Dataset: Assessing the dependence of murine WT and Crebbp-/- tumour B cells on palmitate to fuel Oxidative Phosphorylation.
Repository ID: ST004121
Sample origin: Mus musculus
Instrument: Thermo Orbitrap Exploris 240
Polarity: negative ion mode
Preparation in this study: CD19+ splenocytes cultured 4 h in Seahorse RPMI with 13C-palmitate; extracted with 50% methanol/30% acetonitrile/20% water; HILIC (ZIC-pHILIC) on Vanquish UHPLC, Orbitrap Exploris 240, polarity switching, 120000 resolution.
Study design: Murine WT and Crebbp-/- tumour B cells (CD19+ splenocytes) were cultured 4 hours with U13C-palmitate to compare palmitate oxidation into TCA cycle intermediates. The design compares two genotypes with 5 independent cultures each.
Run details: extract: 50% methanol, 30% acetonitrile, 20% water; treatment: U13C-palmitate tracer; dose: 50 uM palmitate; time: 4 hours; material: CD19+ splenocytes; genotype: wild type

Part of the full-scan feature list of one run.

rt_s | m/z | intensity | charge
463 | 250.037 | 1.1e5 | -
463 | 355.098 | 9.1e4 | -
463 | 174.955 | 8.4e4 | -
463 | 266.038 | 4.5e4 | -
463 | 470.009 | 4.3e4 | -
463 | 632.256 | 4.3e4 | -
463 | 328.925 | 3.8e4 | -
464 | 276.932 | 7.9e4 | -
464 | 314.040 | 4.1e4 | -
464 | 76.988 | 3.6e4 | -
465 | 325.125 | 4.4e5 | 1
465 | 356.087 | 9.0e4 | -
465 | 241.012 | 5.9e4 | -
465 | 273.008 | 5.2e4 | -
465 | 276.064 | 5.2e4 | -
465 | 589.219 | 4.5e4 | -
466 | 334.105 | 4.1e5 | 1
466 | 292.059 | 2.7e5 | -
466 | 207.036 | 1.8e5 | -
466 | 109.041 | 7.4e4 | -
466 | 145.058 | 5.5e4 | -
466 | 444.199 | 4.0e4 | -
467 | 664.118 | 1.4e5 | 1
467 | 397.004 | 1.2e5 | -
467 | 320.026 | 1.1e5 | -
467 | 308.057 | 1.0e5 | -
467 | 165.058 | 9.5e4 | -
467 | 229.044 | 6.9e4 | -
467 | 460.110 | 6.7e4 | -
467 | 502.157 | 4.9e4 | -
467 | 714.234 | 4.8e4 | -
467 | 476.108 | 4.7e4 | -
467 | 357.077 | 4.3e4 | -
467 | 394.097 | 3.9e4 | -
468 | 154.062 | 2.2e5 | -
468 | 503.146 | 1.2e5 | -
468 | 351.060 | 6.7e4 | -
468 | 538.101 | 6.4e4 | -
468 | 497.129 | 5.4e4 | -
468 | 426.972 | 3.9e4 | -
469 | 524.201 | 3.9e5 | 1
469 | 291.131 | 3.2e5 | 1
469 | 127.051 | 2.8e5 | -
469 | 481.164 | 2.6e5 | 1
469 | 567.238 | 2.2e5 | 1
469 | 329.078 | 1.4e5 | -
469 | 692.252 | 1.1e5 | -
469 | 735.289 | 9.0e4 | 1
469 | 146.059 | 9.0e4 | -
469 | 183.018 | 7.8e4 | -
469 | 686.235 | 6.4e4 | -
469 | 230.039 | 4.0e4 | -
469 | 243.039 | 3.9e4 | -
470 | 201.019 | 1.8e5 | -
470 | 475.147 | 1.3e5 | -
470 | 265.021 | 1.0e5 | -
470 | 345.023 | 9.9e4 | -
470 | 329.087 | 7.7e4 | -
470 | 378.994 | 4.2e4 | -
470 | 423.001 | 4.0e4 | -
470 | 342.998 | 3.6e4 | -
471 | 145.058 | 7.4e4 | -
471 | 461.131 | 7.2e4 | -
472 | 277.115 | 1.5e5 | -
472 | 467.148 | 1.2e5 | -
472 | 678.237 | 7.1e4 | -
473 | 299.097 | 7.0e5 | 1
473 | 114.020 | 2.1e5 | -
473 | 510.185 | 1.9e5 | 1
473 | 514.107 | 9.9e4 | -
473 | 453.133 | 5.8e4 | -
473 | 721.273 | 5.0e4 | -
473 | 315.071 | 4.4e4 | -
473 | 251.005 | 4.3e4 | -
473 | 337.044 | 3.7e4 | -
474 | 342.134 | 5.4e5 | 1
474 | 148.053 | 4.6e5 | -
474 | 553.222 | 8.9e4 | -
474 | 321.079 | 8.3e4 | -
474 | 95.025 | 8.0e4 | -
474 | 315.062 | 7.7e4 | -
474 | 496.169 | 7.1e4 | -
474 | 331.008 | 4.3e4 | -
475 | 113.036 | 3.9e5 | -
475 | 272.883 | 3.9e5 | -
475 | 285.082 | 3.0e5 | -
475 | 195.906 | 2.5e5 | -
475 | 557.144 | 1.6e5 | 1
475 | 311.109 | 8.6e4 | -
475 | 500.091 | 7.9e4 | -
475 | 306.011 | 6.5e4 | -
475 | 278.043 | 5.7e4 | -
475 | 263.100 | 4.3e4 | -
475 | 366.035 | 4.1e4 | -
475 | 233.924 | 3.7e4 | -
475 | 305.011 | 6.7e5 | -
475 | 153.028 | 1.6e5 | -
475 | 193.021 | 1.0e5 | -
475 | 382.989 | 7.7e4 | -
475 | 314.097 | 6.5e4 | -
475 | 307.064 | 4.3e4 | -
475 | 424.033 | 4.2e4 | -
476 | 320.090 | 1.9e5 | -
476 | 368.038 | 1.1e5 | -
476 | 300.081 | 8.8e4 | -
476 | 187.004 | 8.6e4 | -
476 | 307.008 | 4.6e4 | -
476 | 302.088 | 3.9e4 | -
476 | 342.072 | 3.6e4 | -
478 | 411.090 | 3.8e4 | -
479 | 240.022 | 4.9e4 | -
479 | 406.902 | 4.8e4 | -
479 | 313.931 | 4.0e4 | -
479 | 80.012 | 4.0e4 | -
479 | 272.019 | 3.8e4 | -
480 | 540.054 | 8.3e4 | -
480 | 336.898 | 6.9e4 | -
480 | 235.954 | 6.9e4 | -
480 | 258.921 | 5.1e4 | -
480 | 156.943 | 5.0e4 | -
480 | 172.993 | 4.5e4 | -
480 | 266.038 | 3.7e4 | -
480 | 328.925 | 3.6e4 | -
481 | 662.102 | 4.3e5 | 1
481 | 329.062 | 9.3e4 | -
481 | 329.124 | 8.9e4 | -
481 | 355.098 | 4.9e4 | -
481 | 366.005 | 4.1e4 | -
481 | 684.084 | 3.9e4 | -
482 | 272.883 | 4.5e5 | -
482 | 195.906 | 2.6e5 | -
482 | 273.883 | 9.0e4 | -
482 | 208.935 | 7.9e4 | -
482 | 431.091 | 5.9e4 | -
483 | 149.056 | 6.7e5 | -
483 | 344.023 | 1.1e5 | -
483 | 321.130 | 8.7e4 | -
483 | 488.027 | 4.8e4 | -
483 | 728.252 | 4.6e4 | -
483 | 330.054 | 4.2e4 | -
483 | 239.112 | 3.9e4 | -
484 | 150.059 | 6.1e5 | -
484 | 517.164 | 3.5e5 | 1
484 | 613.160 | 2.3e5 | 1
484 | 321.087 | 2.2e5 | -
484 | 635.143 | 2.0e5 | 1
484 | 311.093 | 2.0e5 | -
484 | 350.040 | 1.3e5 | -
484 | 152.535 | 1.2e5 | -
484 | 272.089 | 1.0e5 | -
484 | 324.094 | 9.1e4 | -
484 | 657.125 | 7.4e4 | -
484 | 344.032 | 6.9e4 | -
484 | 653.140 | 6.8e4 | -
484 | 410.050 | 5.3e4 | -
484 | 426.035 | 4.1e4 | -
485 | 165.019 | 6.8e5 | -
485 | 116.929 | 4.0e5 | -
485 | 539.146 | 2.8e5 | 1
485 | 309.087 | 2.1e5 | -
485 | 307.074 | 1.5e5 | -
485 | 165.058 | 1.2e5 | -
485 | 76.520 | 5.3e4 | -
485 | 824.249 | 4.9e4 | -
485 | 750.234 | 3.9e4 | -
485 | 288.066 | 3.9e4 | -
486 | 310.090 | 1.7e5 | -
486 | 305.045 | 1.4e5 | -
486 | 379.116 | 1.1e5 | 1
486 | 99.045 | 1.0e5 | -
486 | 306.065 | 8.2e4 | -
486 | 167.066 | 6.5e4 | -
486 | 477.118 | 6.3e4 | -
486 | 404.053 | 4.0e4 | -
487 | 304.061 | 1.7e5 | -
487 | 326.125 | 4.9e4 | -
487 | 846.231 | 4.3e4 | -
487 | 337.083 | 4.1e4 | -
487 | 493.083 | 4.0e4 | -
487 | 708.182 | 3.7e4 | -
488 | 151.063 | 5.4e5 | -
488 | 320.011 | 2.2e5 | 1
488 | 82.030 | 1.0e5 | -
488 | 390.981 | 6.7e4 | -
488 | 499.100 | 6.0e4 | 1
488 | 491.076 | 5.8e4 | -
488 | 381.122 | 5.7e4 | -
488 | 168.028 | 4.7e5 | -
488 | 475.111 | 1.3e5 | 1
488 | 497.094 | 1.1e5 | -
488 | 461.160 | 4.3e4 | -
488 | 193.014 | 4.1e4 | -
489 | 166.023 | 6.5e4 | -
489 | 188.056 | 5.4e4 | -
489 | 766.108 | 5.0e4 | -
489 | 570.228 | 4.0e4 | -
490 | 139.007 | 2.7e5 | -
490 | 360.144 | 2.1e5 | -
490 | 266.940 | 6.1e4 | -
490 | 355.035 | 5.9e4 | -
